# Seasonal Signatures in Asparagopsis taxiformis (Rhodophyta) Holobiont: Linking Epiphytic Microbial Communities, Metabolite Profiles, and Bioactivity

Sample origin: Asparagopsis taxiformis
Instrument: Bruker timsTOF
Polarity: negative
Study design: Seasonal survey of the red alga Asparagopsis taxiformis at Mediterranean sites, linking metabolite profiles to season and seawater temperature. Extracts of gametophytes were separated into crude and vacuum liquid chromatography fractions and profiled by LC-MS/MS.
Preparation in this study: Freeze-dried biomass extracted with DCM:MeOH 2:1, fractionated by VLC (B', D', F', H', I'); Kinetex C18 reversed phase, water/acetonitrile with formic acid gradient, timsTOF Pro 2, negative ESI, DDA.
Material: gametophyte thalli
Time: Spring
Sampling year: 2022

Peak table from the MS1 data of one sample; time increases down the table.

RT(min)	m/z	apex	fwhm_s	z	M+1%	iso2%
0.43	178.8445	9.3e4	5	-	-	-
0.43	180.8422	8.5e4	5	-	-	-
0.43	178.9754	2.5e4	7	-	-	-
0.43	116.9831	1.4e4	8	-	-	-
0.43	286.8387	1.3e4	5	-	-	-
0.43	216.9104	1.3e4	8	-	-	-
0.43	181.8423	1.0e4	8	-	-	-
0.43	179.8446	9.5e3	8	-	-	-
0.43	112.9872	8.5e3	11	-	-	-
0.46	222.9250	3.1e5	7	1	6	97
0.46	274.8227	1.1e5	5	-	-	-
0.46	177.8696	9.6e4	5	-	-	-
0.46	160.8432	7.8e4	7	-	-	-
0.46	270.9114	7.0e4	7	-	-	-
0.46	253.0933	6.1e4	11	1	9	-
0.46	175.8718	4.5e4	5	-	-	-
0.46	179.8676	4.3e4	5	-	-	-
0.46	158.8452	3.9e4	7	-	-	-
0.46	162.8411	3.8e4	7	-	-	-
0.46	272.8245	3.7e4	5	-	-	-
0.46	278.8184	3.5e4	5	-	-	-
0.46	279.7780	3.2e4	5	-	-	-
0.46	281.7762	3.0e4	7	-	-	-
0.46	201.9910	2.2e4	7	-	-	-
0.46	199.9930	2.0e4	7	-	-	-
0.46	281.9171	1.9e4	7	-	-	-
0.46	141.0175	1.8e4	8	-	-	-
0.46	352.8351	1.5e4	5	-	-	-
0.46	350.8374	1.5e4	5	-	-	-
0.46	223.8581	1.5e4	5	-	-	-
0.46	142.9988	9.6e3	8	-	-	-
0.46	279.9194	9.2e3	7	-	-	-
0.46	240.9177	7.4e3	7	-	-	-
0.49	126.9051	5.2e6	9	-	-	-
0.49	182.8251	1.6e5	7	-	-	-
0.49	222.9075	8.4e4	8	-	-	-
0.49	180.8272	8.3e4	9	-	-	-
0.49	184.8231	7.8e4	9	-	-	-
0.49	220.9095	7.6e4	7	-	-	-
0.49	228.8135	7.2e4	7	-	-	-
0.49	230.8114	7.0e4	9	-	-	-
0.49	276.7997	6.9e4	5	-	-	-
0.49	344.7628	5.9e4	7	-	-	-
0.49	296.7597	4.5e4	7	-	-	-
0.49	298.7575	4.2e4	7	-	-	-
0.49	124.9911	3.2e4	9	-	-	-
0.49	247.9792	3.2e4	7	-	-	-
0.49	200.8663	2.8e4	7	-	-	-
0.49	198.8684	2.7e4	7	-	-	-
0.49	335.0176	2.5e4	7	-	-	-
0.49	388.7528	2.5e4	7	-	-	-
0.49	202.8985	2.5e4	9	-	-	-
0.49	268.8957	2.4e4	7	-	-	-
0.49	204.8967	2.3e4	9	-	-	-
0.49	238.9207	2.2e4	9	-	-	-
0.49	333.0196	2.1e4	7	-	-	-
0.49	148.9245	2.1e4	9	-	-	-
0.49	342.8287	2.0e4	5	-	-	-
0.49	246.8547	2.0e4	5	-	-	-
0.49	188.9196	2.0e4	7	-	-	-
0.49	294.7620	2.0e4	7	-	-	-
0.49	190.9173	1.9e4	9	-	-	-
0.49	150.9225	1.9e4	9	-	-	-
0.49	226.8942	1.8e4	7	-	-	-
0.49	184.9280	1.7e4	9	-	-	-
0.49	236.9229	1.6e4	7	-	-	-
0.49	226.8313	1.5e4	18	-	-	-
0.49	284.8228	1.5e4	7	-	-	-
0.49	115.0038	1.5e4	10	-	-	-
0.49	224.8967	1.5e4	7	-	-	-
0.49	300.7555	1.4e4	7	-	-	-
0.49	375.8915	1.3e4	5	-	-	-
0.49	118.9987	1.2e4	10	-	-	-
0.49	340.8307	1.2e4	5	-	-	-
0.49	160.9650	1.2e4	9	-	-	-
0.49	208.9282	1.2e4	7	-	-	-
0.49	206.9302	1.2e4	7	-	-	-
0.49	162.9202	1.2e4	7	-	-	-
0.49	476.6667	1.1e4	7	-	-	-
0.49	316.8321	1.1e4	9	-	-	-
0.49	176.9194	1.1e4	9	-	-	-
0.49	344.8269	9.8e3	5	-	-	-
0.49	178.9172	9.3e3	9	-	-	-
0.49	318.8299	9.1e3	9	-	-	-
0.49	282.8251	9.0e3	7	-	-	-
0.49	240.8734	8.7e3	7	-	-	-
0.49	381.0054	8.3e3	7	-	-	-
0.49	238.8770	8.0e3	7	-	-	-
0.49	330.7217	8.0e3	5	-	-	-
0.49	120.9699	7.6e3	7	-	-	-
0.49	283.9154	7.4e3	7	-	-	-
0.49	370.7974	7.2e3	5	-	-	-
0.49	398.7556	7.2e3	7	-	-	-
0.52	172.8432	1.3e7	7	1	1	49
0.52	170.8451	6.8e6	7	1	1	-
0.52	216.8332	4.4e6	7	1	2	63
0.52	214.8352	2.3e6	7	1	2	-
0.52	380.7144	1.2e6	9	-	-	-
0.52	262.8388	7.5e5	7	1	3	49
0.52	220.8295	6.0e5	7	-	-	-
0.52	260.8409	3.8e5	7	1	4	-
0.52	244.8282	2.5e5	7	-	-	-
0.52	262.8218	2.2e5	5	-	-	-
0.52	264.8196	2.1e5	7	-	-	-
0.52	348.7546	1.8e5	7	1	5	94
0.52	242.8303	1.3e5	7	-	-	-
0.52	246.8262	1.3e5	7	-	-	-
0.52	324.7546	1.2e5	7	-	-	-
0.52	128.8934	1.2e5	7	-	-	-
0.52	326.7523	1.1e5	7	-	-	-
0.52	268.8282	7.7e4	7	-	-	-
0.52	270.8440	7.6e4	7	1	20	52
0.52	346.7573	6.8e4	7	-	-	-
0.52	342.7653	5.5e4	7	-	-	-
0.52	352.7506	5.4e4	7	-	-	-
0.52	206.9124	5.0e4	9	-	-	-
0.52	204.9145	4.8e4	9	-	-	-
0.52	390.7508	4.4e4	7	-	-	-
0.52	322.7567	4.3e4	7	-	-	-
0.52	218.8491	4.0e4	7	-	-	-
0.52	270.8264	4.0e4	7	-	-	-
0.52	418.7809	3.9e4	9	-	-	-
0.52	420.7791	3.9e4	9	-	-	-
0.52	266.8301	3.9e4	7	-	-	-
0.52	268.8461	3.8e4	7	-	-	-
0.52	346.7379	3.7e4	9	-	-	-
0.52	328.7503	3.5e4	5	-	-	-
0.52	304.8049	3.0e4	7	-	-	-
0.52	466.7673	2.9e4	7	-	-	-
0.52	130.8907	2.9e4	7	-	-	-
0.52	292.8144	2.5e4	5	-	-	-
0.52	164.9194	2.5e4	7	-	-	-
0.52	340.7502	2.4e4	7	-	-	-
0.52	342.7486	2.4e4	7	-	-	-
0.52	290.8166	2.4e4	5	-	-	-
0.52	392.7490	2.4e4	7	-	-	-
0.52	181.0540	2.2e4	5	-	-	-
0.52	166.9173	2.2e4	7	-	-	-
0.52	308.8268	2.2e4	7	-	-	-
0.52	310.8250	2.2e4	7	-	-	-
0.52	306.8025	2.0e4	7	-	-	-
0.52	334.7258	1.8e4	11	-	-	-
0.52	340.7671	1.8e4	7	-	-	-
0.52	364.7478	1.7e4	7	-	-	-
0.52	412.7346	1.7e4	7	-	-	-
0.52	101.0973	1.7e4	5	-	-	-
0.52	538.6634	1.6e4	7	-	-	-
0.52	224.8781	1.6e4	7	-	-	-
0.52	486.6680	1.6e4	7	-	-	-
0.52	416.7829	1.5e4	9	-	-	-
0.52	182.9299	1.5e4	9	-	-	-
0.52	100.9881	1.5e4	9	-	-	-
0.52	464.7693	1.5e4	7	-	-	-
0.52	422.7771	1.4e4	9	-	-	-
0.52	468.7650	1.4e4	7	-	-	-
0.52	330.8112	1.3e4	7	-	-	-
0.52	536.6650	1.3e4	7	-	-	-
0.52	302.8071	1.3e4	7	-	-	-
0.52	478.6650	1.3e4	7	-	-	-
0.52	332.8095	1.2e4	7	-	-	-
0.52	318.7414	1.2e4	7	-	-	-
0.52	320.7397	1.2e4	7	-	-	-
0.52	222.8809	1.2e4	7	-	-	-
0.52	240.8331	1.1e4	7	-	-	-
0.52	396.7418	1.0e4	7	-	-	-
0.52	540.6627	1.0e4	7	-	-	-
0.52	234.9071	9.9e3	7	-	-	-
0.52	103.0038	9.7e3	9	-	-	-
0.52	250.8847	9.2e3	7	-	-	-
0.52	346.7786	9.2e3	7	-	-	-
0.52	414.6834	9.1e3	7	-	-	-
0.52	171.0663	8.8e3	7	-	-	-
0.52	340.8706	8.6e3	7	-	-	-
0.52	344.7798	8.3e3	7	-	-	-
0.52	252.9009	8.1e3	7	-	-	-
0.52	286.8211	8.1e3	7	-	-	-
0.52	406.6793	8.0e3	7	-	-	-
0.52	484.6684	7.9e3	5	-	-	-
0.52	320.8442	7.7e3	7	-	-	-
0.52	188.9056	7.4e3	14	-	-	-
0.52	127.0036	7.1e3	9	-	-	-
0.55	368.7628	4.1e4	7	-	-	-
0.55	366.7650	3.9e4	7	-	-	-
0.55	151.1130	1.9e4	7	-	-	-
0.55	332.7279	1.7e4	20	-	-	-
0.55	364.7679	1.4e4	7	-	-	-
0.55	116.9286	1.3e4	11	-	-	-
0.55	370.7609	1.3e4	7	-	-	-
0.55	142.9173	1.3e4	13	-	-	-
0.55	140.9195	1.1e4	13	-	-	-
0.55	228.8330	1.1e4	13	-	-	-
0.55	401.7845	9.0e3	11	-	-	-
0.55	399.7866	8.7e3	11	-	-	-
0.55	402.7858	8.6e3	9	-	-	-
0.55	404.7840	8.5e3	7	-	-	-
0.58	236.9071	9.4e3	12	-	-	-
0.58	216.8011	8.8e3	7	-	-	-
0.61	201.0258	2.6e4	12	1	15	15
0.61	296.6882	1.0e4	14	-	-	-
0.61	344.6749	9.5e3	8	-	-	-
